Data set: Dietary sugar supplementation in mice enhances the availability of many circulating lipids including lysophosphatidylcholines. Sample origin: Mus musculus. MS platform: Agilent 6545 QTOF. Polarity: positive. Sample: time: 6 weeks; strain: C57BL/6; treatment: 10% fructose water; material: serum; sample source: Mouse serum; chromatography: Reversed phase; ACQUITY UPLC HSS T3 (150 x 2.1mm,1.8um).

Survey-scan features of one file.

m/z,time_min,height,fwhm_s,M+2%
283.3,8.46,2.2e3,103,-
563.6,8.47,9.0e2,30,-
660.8,8.47,3.7e2,12,-
748.8,8.48,7.7e2,4,-
380.4,8.51,3.5e2,4,-
265.3,8.53,3.9e2,9,-
434.8,8.53,3.4e2,6,-
668.0,8.55,2.7e3,7,-
467.5,8.56,4.0e2,4,-
528.4,8.58,3.6e2,19,-
792.8,8.60,7.8e2,21,-
257.3,8.60,4.0e2,21,-
748.8,8.61,7.1e2,3,-
716.4,8.65,3.9e2,27,-
672.4,8.67,3.7e2,8,-
614.9,8.71,3.6e2,2,-
792.8,8.72,8.7e2,7,-
625.0,8.73,4.8e2,2,-
610.8,8.73,4.1e2,6,-
1122.7,8.73,3.6e2,31,-
1184.8,8.78,4.2e2,5,-
398.4,8.80,9.2e2,14,-
924.8,8.80,4.5e2,7,-
572.4,8.82,3.9e2,14,-
326.3,8.84,1.4e3,6,-
430.4,8.85,2.7e3,6,-
990.7,8.85,5.0e2,137,-
848.5,8.85,4.3e2,17,-
370.4,8.85,4.1e2,16,-
214.9,8.85,3.9e2,14,-
248.2,8.85,5.6e2,9,-
265.3,8.86,3.9e2,8,-
1144.7,8.90,3.9e2,7,-
570.9,8.90,3.5e2,5,-
1140.8,8.90,6.3e2,7,-
221.2,8.90,5.0e2,6,-
424.3,8.91,7.9e2,6,-
211.2,8.91,5.3e2,7,-
488.5,8.91,3.9e2,7,-
250.2,8.92,6.6e2,7,-
266.2,8.92,3.7e2,5,-
408.3,8.93,2.5e3,6,-
228.2,8.93,2.0e3,6,-
554.2,8.93,4.4e2,4,-
226.2,8.93,4.3e2,5,-
209.2,8.93,3.5e2,4,-
748.8,8.94,8.1e2,16,-
175.1,8.94,4.2e2,5,-
371.1,8.94,4.1e2,6,-
487.4,8.95,1.0e3,7,-
458.4,8.95,6.1e2,6,-
892.5,8.95,3.6e2,11,-
1096.8,8.96,8.9e2,6,-
193.2,8.96,6.3e2,7,-
459.4,8.96,3.4e2,3,-
748.8,8.97,6.9e2,7,-
616.5,8.98,3.7e2,6,-
597.4,9.02,6.7e2,5,-
219.2,9.02,3.7e2,6,-
660.8,9.03,4.5e2,41,-
257.3,9.03,3.9e2,10,-
526.9,9.05,4.1e2,5,-
1052.8,9.07,1.2e3,6,-
574.4,9.08,7.2e2,8,-
535.9,9.09,2.3e3,7,-
529.4,9.09,5.0e2,8,-
748.8,9.10,6.5e2,3,-
804.5,9.10,4.7e2,55,-
575.4,9.10,3.5e2,3,-
792.8,9.14,7.9e2,30,-
513.9,9.16,2.1e3,6,-
1008.7,9.17,1.8e3,5,-
504.9,9.18,4.1e2,5,-
748.8,9.23,5.7e2,7,-
679.5,9.23,3.9e2,13,-
492.4,9.25,5.6e2,6,-
482.9,9.26,4.5e2,5,-
660.8,9.26,4.3e2,20,-
964.7,9.28,1.8e3,5,-
491.9,9.28,1.3e3,6,-
257.3,9.29,3.4e2,9,-
678.5,9.30,1.0e3,14,-
491.4,9.33,1.2e3,2,-
748.8,9.33,6.5e2,3,-
760.5,9.34,4.7e2,77,-
469.4,9.38,2.1e3,6,-
616.5,9.38,3.7e2,3,-
920.7,9.38,2.6e3,6,15
716.4,9.38,3.5e2,12,-
469.9,9.39,1.1e3,6,-
748.8,9.40,5.9e2,4,-
1144.7,9.41,3.9e2,12,-
924.8,9.43,5.0e2,49,-
1012.7,9.43,4.2e2,17,-
236.9,9.43,3.7e2,10,-
632.8,9.43,3.6e2,3,-
430.4,9.45,1.4e3,7,-
430.4,9.46,1.4e3,7,-
487.4,9.46,1.4e3,7,-
244.2,9.46,5.9e2,5,-
211.2,9.46,5.3e2,8,-
540.3,9.46,4.7e2,2,-
228.2,9.47,2.2e3,6,-
424.3,9.47,9.5e2,7,-
250.2,9.47,9.3e2,7,-
266.2,9.47,5.2e2,5,-
181.2,9.47,5.0e2,4,-
193.2,9.48,9.8e2,6,-
175.1,9.48,7.1e2,8,-
226.2,9.48,6.7e2,6,-
221.2,9.48,6.4e2,8,-
227.2,9.48,3.5e2,3,-
474.4,9.48,1.6e3,7,-
748.8,9.48,6.2e2,6,-
163.1,9.48,5.3e2,2,-
198.2,9.49,7.1e2,6,-
447.9,9.49,5.1e2,7,-
876.7,9.50,2.6e3,6,15
447.3,9.50,1.2e3,6,-
540.3,9.50,1.0e3,6,-
425.3,9.50,4.3e2,4,-
554.3,9.51,5.2e2,6,-
453.2,9.52,6.3e2,7,-
334.3,9.53,1.2e3,5,-
848.5,9.53,4.3e2,25,-
528.4,9.54,4.5e2,9,-
738.5,9.56,5.2e2,6,-
616.5,9.57,3.5e2,10,-
724.4,9.58,1.1e3,6,-
836.8,9.60,4.7e2,71,-
716.4,9.60,3.4e2,6,-
434.8,9.62,4.0e2,43,-
748.8,9.63,5.8e2,5,-
726.8,9.64,3.8e2,29,-
792.8,9.65,6.6e2,2,-
262.3,9.65,4.9e2,5,-
788.6,9.67,9.4e2,2,-
456.8,9.71,3.6e2,10,-
748.8,9.72,5.6e2,6,-
412.9,9.72,4.4e2,79,-
448.4,9.72,5.5e2,5,-
334.3,9.72,5.4e2,6,-
540.3,9.72,4.1e2,2,-
704.5,9.72,3.5e2,24,-
748.7,9.76,4.3e2,4,-
655.5,9.78,6.4e2,5,-
540.3,9.78,6.1e2,4,-
738.4,9.79,1.1e3,6,-
655.4,9.80,5.4e2,8,-
724.4,9.81,2.0e3,6,-
641.5,9.81,5.8e2,7,-
744.6,9.82,1.2e3,4,-
659.4,9.82,5.8e2,12,-
654.3,9.82,1.6e3,6,-
656.5,9.82,3.7e2,3,-
637.3,9.83,4.7e2,6,-
748.8,9.84,5.0e2,5,-
578.1,9.88,5.4e2,6,-
616.0,9.88,3.8e2,5,-
484.4,9.90,3.7e2,10,-
577.7,9.90,3.5e2,4,-
857.6,9.91,6.3e2,7,-
748.8,9.91,6.1e2,6,-
858.1,9.92,5.4e2,5,-
848.5,9.92,3.9e2,40,-
572.4,9.92,3.7e2,6,-
792.8,9.94,6.1e2,17,-
700.6,9.96,1.8e3,2,-
836.1,9.97,8.6e2,6,-
835.6,9.98,9.0e2,6,-
563.1,9.98,5.4e2,7,-
792.8,9.99,7.1e2,2,-
748.8,10.00,5.0e2,7,-
700.6,10.01,2.5e3,4,-
638.0,10.01,4.8e2,11,-
412.9,10.01,3.5e2,16,-
681.5,10.01,5.2e2,29,-
672.4,10.01,3.5e2,9,-
548.7,10.03,6.7e2,7,-
682.0,10.03,3.6e2,12,-
548.4,10.04,6.6e2,7,-
813.6,10.05,1.7e3,6,-
814.1,10.06,1.3e3,6,-
615.5,10.08,4.9e2,24,-
534.4,10.10,5.1e2,4,-
593.4,10.10,3.9e2,14,-
534.1,10.11,7.5e2,6,-
533.7,10.12,7.8e2,5,-
792.1,10.14,2.1e3,6,-
656.5,10.15,2.4e3,5,-
563.6,10.16,7.0e2,5,-
453.3,10.16,5.6e2,3,-
431.3,10.16,9.9e2,4,-
430.4,10.16,9.4e2,13,-
409.3,10.16,9.0e2,4,-
519.0,10.16,6.5e2,8,-
519.4,10.16,6.2e2,7,-
472.4,10.16,3.9e2,9,-
257.2,10.17,5.1e2,9,-
458.4,10.18,7.8e2,6,-
